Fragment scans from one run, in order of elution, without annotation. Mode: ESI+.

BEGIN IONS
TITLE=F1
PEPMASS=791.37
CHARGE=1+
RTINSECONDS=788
87.13 13
89.15 80
96.98 4
108.95 4
130.22 6
131.20 8
133.22 100
134.22 10
146.99 5
155.08 5
167.33 6
173.55 67
174.81 6
175.27 8
177.29 38
248.05 7
274.67 6
282.45 14
311.57 10
313.58 56
314.59 14
331.82 6
388.60 6
497.80 11
547.88 7
575.98 7
591.95 73
592.95 46
594.00 9
595.02 29
613.05 45
674.77 9
756.15 8
788.17 7
791.30 11
791.37 66
END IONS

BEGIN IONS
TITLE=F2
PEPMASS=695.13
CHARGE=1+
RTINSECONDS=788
81.15 4
83.17 4
85.11 2
97.12 3
97.16 4
125.18 9
125.22 6
146.85 3
153.20 2
153.21 24
171.27 5
185.26 14
189.30 5
201.16 2
227.35 27
245.38 28
246.39 5
259.37 8
313.58 100
314.59 21
441.65 10
483.81 3
483.85 34
484.85 10
493.77 3
495.78 26
496.79 4
497.80 4
497.84 19
497.88 3
498.85 7
695.11 16
695.16 14
END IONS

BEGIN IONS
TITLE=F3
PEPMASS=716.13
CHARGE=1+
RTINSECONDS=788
82.91 2
89.15 8
90.16 2
95.18 4
105.17 2
120.00 2
123.20 2
133.22 7
169.87 1
173.54 9
173.55 7
177.29 2
215.34 2
225.88 2
241.34 3
311.57 2
313.58 10
314.59 2
316.37 2
352.93 1
385.96 1
443.63 2
459.64 6
497.80 19
498.81 6
503.81 7
519.84 2
522.97 2
553.93 2
554.84 3
716.06 3
716.13 100
716.21 2
END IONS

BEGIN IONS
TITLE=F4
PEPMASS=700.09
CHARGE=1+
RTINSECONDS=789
81.15 3
81.90 2
91.13 2
95.18 2
97.20 2
107.19 2
109.21 2
163.92 1
173.54 12
173.55 6
190.99 2
207.98 1
225.30 6
235.34 2
237.34 3
265.35 3
283.21 2
309.55 4
313.59 7
336.58 3
381.21 2
443.59 3
497.81 33
498.81 11
520.92 2
672.42 2
700.09 100
END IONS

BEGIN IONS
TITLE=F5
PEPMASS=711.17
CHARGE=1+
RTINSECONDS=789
95.18 12
123.20 14
125.22 9
146.84 5
146.85 6
146.86 5
151.23 57
152.23 8
173.54 11
183.28 19
189.30 10
227.35 16
245.38 8
257.39 9
259.41 18
275.42 24
301.47 14
313.59 100
314.59 38
483.85 8
495.86 6
497.80 8
498.53 6
513.89 83
514.90 25
676.12 7
711.13 20
711.21 12
END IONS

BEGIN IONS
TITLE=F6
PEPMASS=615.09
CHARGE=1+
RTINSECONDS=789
87.13 7
89.15 94
90.15 4
130.22 10
131.20 3
133.22 96
134.22 6
173.54 3
177.29 29
178.29 3
221.36 7
239.39 2
283.46 4
327.53 4
371.60 5
415.67 100
416.67 22
598.05 3
615.09 48
END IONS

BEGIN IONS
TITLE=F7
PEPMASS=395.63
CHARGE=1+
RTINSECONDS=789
69.14 46
81.15 49
83.17 45
89.15 22
95.18 53
97.20 46
109.21 35
123.24 23
133.23 28
147.26 24
195.32 31
245.47 67
263.50 51
327.56 32
363.57 53
378.70 9
395.63 100
END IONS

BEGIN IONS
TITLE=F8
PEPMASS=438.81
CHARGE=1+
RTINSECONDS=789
71.16 5
85.19 4
89.15 59
130.22 2
133.22 50
151.25 5
177.29 8
195.32 6
239.39 100
240.39 7
421.77 20
422.77 4
END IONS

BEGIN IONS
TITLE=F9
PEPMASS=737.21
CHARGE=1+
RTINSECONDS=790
95.18 4
111.15 4
135.25 6
163.27 9
173.55 5
181.30 16
191.30 16
209.32 5
227.35 23
245.38 4
283.43 43
284.44 9
301.46 43
302.47 9
313.58 100
314.59 28
521.90 5
522.91 2
539.93 99
540.93 44
END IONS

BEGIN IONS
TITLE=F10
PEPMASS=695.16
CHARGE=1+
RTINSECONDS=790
83.17 7
95.18 10
97.20 7
125.22 10
171.27 13
173.54 13
173.55 15
185.26 7
189.30 14
227.35 42
228.36 15
245.38 58
246.39 25
256.11 4
311.60 12
313.58 100
314.59 79
474.96 5
483.85 34
484.85 57
485.86 15
495.78 10
497.80 19
498.84 11
499.85 5
END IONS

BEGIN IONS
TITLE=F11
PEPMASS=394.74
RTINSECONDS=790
69.14 11
71.16 12
81.15 12
83.17 11
89.15 56
95.18 13
97.20 10
109.21 10
133.22 37
135.25 6
195.32 100
196.32 8
245.47 16
263.50 17
327.56 11
363.57 14
377.70 19
378.71 6
END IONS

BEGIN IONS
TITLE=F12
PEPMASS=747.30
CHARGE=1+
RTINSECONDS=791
83.03 2
87.13 9
89.15 100
90.15 3
117.21 2
130.22 5
131.20 4
133.22 83
134.22 6
173.54 17
175.27 4
177.29 25
221.36 7
283.46 3
309.50 4
311.57 5
313.59 4
459.74 3
503.81 4
518.87 2
547.88 61
548.88 21
549.93 2
550.93 2
730.26 2
731.27 2
747.31 55
END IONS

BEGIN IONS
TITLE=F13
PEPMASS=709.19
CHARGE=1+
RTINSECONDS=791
109.21 5
110.02 2
125.22 7
139.21 8
146.84 3
146.85 3
167.24 23
171.27 5
179.93 2
181.30 5
189.30 5
199.29 7
227.35 23
229.93 2
233.31 5
245.38 26
255.41 12
272.42 9
273.41 7
300.17 2
313.59 100
314.59 33
357.87 2
483.85 32
484.85 15
485.86 3
493.88 3
510.89 3
511.87 10
511.91 13
512.88 7
512.92 4
561.94 3
666.91 2
709.11 54
709.20 84
END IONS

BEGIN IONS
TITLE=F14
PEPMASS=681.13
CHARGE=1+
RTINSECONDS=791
81.15 3
83.17 4
95.18 3
97.20 10
109.21 3
125.22 17
171.27 7
173.54 3
189.30 26
227.35 69
228.36 9
239.47 3
245.38 77
246.39 11
313.58 100
314.59 23
483.85 86
484.85 35
END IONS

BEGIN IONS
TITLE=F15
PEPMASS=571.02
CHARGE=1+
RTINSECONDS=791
87.13 4
89.15 100
90.15 17
130.22 3
133.22 82
134.22 22
173.54 11
177.29 25
178.29 10
221.36 3
283.46 4
327.53 4
328.53 3
371.60 59
372.60 78
373.60 18
554.99 4
END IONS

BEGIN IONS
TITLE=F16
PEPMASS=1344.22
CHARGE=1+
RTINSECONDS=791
125.22 10
143.73 4
146.84 3
146.85 4
146.86 4
161.96 4
171.27 17
173.54 4
189.30 13
225.95 4
227.35 62
228.36 26
233.04 4
242.11 4
243.89 4
245.38 85
246.39 26
247.39 4
259.49 5
267.33 4
313.58 100
314.59 56
315.59 12
438.62 4
483.85 87
484.85 97
485.86 46
487.67 5
493.18 5
502.88 5
510.65 4
554.68 4
684.08 9
686.09 13
687.10 6
1068.15 5
END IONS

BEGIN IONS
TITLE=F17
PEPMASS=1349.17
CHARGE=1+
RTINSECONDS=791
173.54 4
173.55 5
429.60 4
497.80 12
498.81 8
686.09 100
687.10 95
688.10 12
END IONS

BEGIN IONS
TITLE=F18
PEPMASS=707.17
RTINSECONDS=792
95.18 10
97.20 10
125.22 11
153.24 13
171.27 10
173.55 24
189.30 13
225.27 6
227.35 49
233.31 27
245.38 50
272.42 27
285.29 8
313.59 100
314.59 12
339.63 26
355.42 6
359.39 8
415.45 5
416.45 7
451.61 43
469.63 30
477.80 13
480.92 13
481.92 6
483.85 43
484.85 10
497.80 11
498.95 10
509.85 7
509.89 29
510.89 66
515.83 11
527.85 7
545.89 9
707.12 7
END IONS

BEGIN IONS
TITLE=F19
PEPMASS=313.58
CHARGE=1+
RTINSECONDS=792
59.01 2
67.12 4
69.14 6
71.16 19
81.15 10
83.17 8
85.15 2
85.19 16
89.15 3
95.18 11
99.95 2
103.18 3
109.21 9
111.91 2
123.24 4
146.85 3
146.86 3
149.84 2
173.54 2
193.97 2
195.06 2
239.47 2
247.80 2
257.50 7
301.94 2
313.58 100
313.67 2
END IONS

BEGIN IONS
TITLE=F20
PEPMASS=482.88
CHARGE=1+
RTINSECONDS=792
89.15 62
90.15 2
97.20 2
125.22 3
130.22 5
133.22 47
134.22 3
177.29 16
189.30 3
195.32 4
239.39 4
283.46 100
284.46 15
465.84 4
482.88 5
END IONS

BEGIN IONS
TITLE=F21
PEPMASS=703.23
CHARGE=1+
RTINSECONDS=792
87.13 10
89.15 100
90.15 4
130.22 4
131.20 5
133.22 88
134.22 5
173.54 4
175.27 3
177.29 25
178.29 2
221.36 5
283.46 3
309.50 2
459.74 3
503.81 57
504.81 17
686.19 4
703.23 45
END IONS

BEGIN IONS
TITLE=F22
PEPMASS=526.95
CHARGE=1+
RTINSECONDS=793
87.13 2
89.15 67
90.15 3
130.22 6
133.22 71
134.22 5
173.54 3
177.29 18
221.36 3
239.39 5
283.46 4
327.53 100
328.53 20
509.91 3
526.95 16
END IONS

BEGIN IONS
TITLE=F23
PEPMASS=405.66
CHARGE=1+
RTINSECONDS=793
67.12 3
69.14 5
71.12 2
71.16 15
83.17 4
109.21 44
110.21 2
113.21 6
127.24 100
128.24 6
149.17 57
150.18 2
173.54 8
173.55 4
END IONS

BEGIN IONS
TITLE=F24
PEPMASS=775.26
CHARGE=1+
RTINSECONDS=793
155.30 2
169.29 3
237.46 2
290.50 54
291.50 9
308.53 12
309.53 2
313.58 9
314.59 2
339.59 2
364.61 4
578.06 11
579.06 5
603.08 100
604.08 61
621.10 4
622.11 3
775.26 33
END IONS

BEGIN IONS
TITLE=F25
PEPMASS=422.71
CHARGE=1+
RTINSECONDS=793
69.14 2
71.16 11
83.17 3
89.15 5
109.21 33
110.21 2
113.21 5
127.24 100
128.24 6
133.22 4
149.17 48
150.18 3
173.54 8
195.32 6
239.39 3
END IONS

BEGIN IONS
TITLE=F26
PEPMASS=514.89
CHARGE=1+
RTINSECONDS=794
81.15 5
89.15 5
95.18 5
109.21 9
119.20 4
123.20 5
125.18 4
133.22 4
137.23 8
155.26 16
165.25 24
170.29 3
173.54 6
183.28 100
184.29 12
209.36 6
480.85 3
END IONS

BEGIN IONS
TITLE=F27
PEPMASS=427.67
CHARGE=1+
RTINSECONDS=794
89.15 5
95.18 5
99.67 3
109.21 6
109.27 3
121.22 3
128.97 3
129.18 3
129.79 3
146.84 4
146.85 4
167.27 8
173.55 4
259.15 3
261.46 4
301.44 6
315.43 12
319.62 3
427.64 4
427.67 100
427.72 5
END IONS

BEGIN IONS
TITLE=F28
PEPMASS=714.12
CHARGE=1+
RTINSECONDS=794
97.12 1
173.54 1
239.33 7
313.58 2
457.62 4
497.80 19
498.81 6
551.90 1
714.12 100
END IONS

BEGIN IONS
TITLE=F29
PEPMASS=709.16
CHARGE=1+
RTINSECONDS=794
93.16 3
95.18 3
121.18 3
139.21 13
153.24 3
167.24 20
168.24 2
173.54 5
199.29 5
241.35 4
273.40 12
313.58 100
314.59 22
479.81 2
497.84 7
498.85 3
511.87 29
512.87 12
709.20 2
END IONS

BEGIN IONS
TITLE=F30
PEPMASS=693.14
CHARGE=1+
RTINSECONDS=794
81.15 3
95.18 13
97.20 3
109.21 8
119.20 9
137.23 30
155.26 6
165.25 5
183.28 5
201.31 5
239.36 52
240.37 8
257.39 46
258.40 6
313.58 33
314.59 8
480.92 6
495.86 100
496.86 44
498.94 4
499.95 2
517.01 2
END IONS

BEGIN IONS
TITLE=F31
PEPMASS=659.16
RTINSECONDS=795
87.13 2
89.15 35
90.15 2
130.22 3
131.20 1
133.22 35
134.22 2
173.54 2
173.55 2
177.29 11
178.29 1
221.36 2
283.46 1
371.60 2
401.58 3
402.58 3
415.67 2
459.74 35
460.74 8
497.80 4
498.81 11
499.81 3
642.12 1
643.12 1
659.08 100
659.16 20
END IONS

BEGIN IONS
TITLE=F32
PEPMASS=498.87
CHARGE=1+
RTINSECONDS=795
89.15 14
97.20 9
107.19 11
125.22 15
133.22 10
135.21 11
137.18 3
152.26 9
153.24 11
170.29 100
171.29 10
173.55 12
221.32 8
244.40 12
283.46 16
311.57 25
312.57 8
480.84 66
481.85 36
498.89 4
END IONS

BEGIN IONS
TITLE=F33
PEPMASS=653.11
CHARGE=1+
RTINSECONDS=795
81.15 3
83.17 4
85.19 2
95.18 4
97.20 7
107.19 2
109.21 3
125.22 9
143.25 3
173.55 2
217.36 49
218.36 5
239.47 10
313.58 83
314.59 17
331.61 2
455.82 100
456.83 33
END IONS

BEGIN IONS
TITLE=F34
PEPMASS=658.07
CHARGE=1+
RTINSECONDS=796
89.15 7
91.13 1
133.22 8
173.54 2
177.29 3
313.58 1
401.58 6
459.74 8
497.80 13
498.81 4
642.12 1
658.07 100
658.20 1
END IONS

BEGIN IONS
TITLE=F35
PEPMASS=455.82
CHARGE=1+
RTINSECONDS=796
67.12 8
69.14 7
71.16 15
79.13 7
81.15 16
83.17 16
85.19 10
95.18 17
97.20 30
107.19 12
109.21 10
123.24 6
125.22 28
143.25 6
146.84 1
146.85 1
146.86 1
199.33 10
239.47 15
240.28 1
455.82 100
455.86 2
END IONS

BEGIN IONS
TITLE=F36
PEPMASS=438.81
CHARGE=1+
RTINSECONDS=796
89.15 45
130.22 5
133.22 39
151.25 4
177.29 7
195.32 4
239.39 100
240.39 8
421.77 3
END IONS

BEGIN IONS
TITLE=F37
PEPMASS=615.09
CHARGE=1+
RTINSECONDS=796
87.13 5
89.15 93
90.15 4
131.20 3
133.22 86
134.22 4
173.55 4
177.29 28
178.29 2
221.36 7
265.43 2
283.46 2
309.50 2
327.53 5
371.60 5
415.67 100
416.67 20
598.05 5
615.09 49
END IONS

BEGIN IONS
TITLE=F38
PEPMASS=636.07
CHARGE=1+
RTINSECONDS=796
81.15 6
83.17 4
85.19 3
95.18 6
97.20 9
107.19 4
109.21 4
125.22 13
143.25 3
173.54 8
201.31 5
217.36 43
218.36 5
239.47 10
313.58 100
314.59 14
439.78 12
455.82 79
456.83 23
636.04 3
636.09 2
END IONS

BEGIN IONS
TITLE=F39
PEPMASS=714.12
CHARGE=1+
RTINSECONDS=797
85.11 9
85.33 6
87.13 7
89.15 45
91.13 6
95.18 14
125.22 9
132.87 8
133.22 42
173.54 74
177.29 14
224.65 7
243.32 7
283.51 9
311.57 8
313.58 47
314.59 12
384.97 8
433.73 6
459.64 28
460.64 8
497.80 100
498.81 49
499.81 12
503.81 32
509.11 6
519.88 6
553.92 7
658.07 21
659.07 13
END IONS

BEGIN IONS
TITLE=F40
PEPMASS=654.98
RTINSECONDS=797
147.26 2
217.36 3
218.36 2
313.58 4
314.59 6
315.59 4
337.36 14
393.48 15
394.48 2
455.83 3
456.83 4
457.83 10
469.58 6
525.70 32
526.71 7
581.82 85
582.82 28
637.94 100
638.94 46
END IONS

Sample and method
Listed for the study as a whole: Synechococcus, environmental samples
MS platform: Orbitrap ID-X
Preparation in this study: Solid-phase extraction (PPL) of marine DOM and algal extracts; LC-MS/MS on Orbitrap ID-X, positive mode, data-dependent MS2.
Extract: PPL solid-phase extraction
Method: Orbitrap ID-X, positive mode, MS2
Material: algal extract
Project: DOM Interlab-LCMS 2021 - lab13
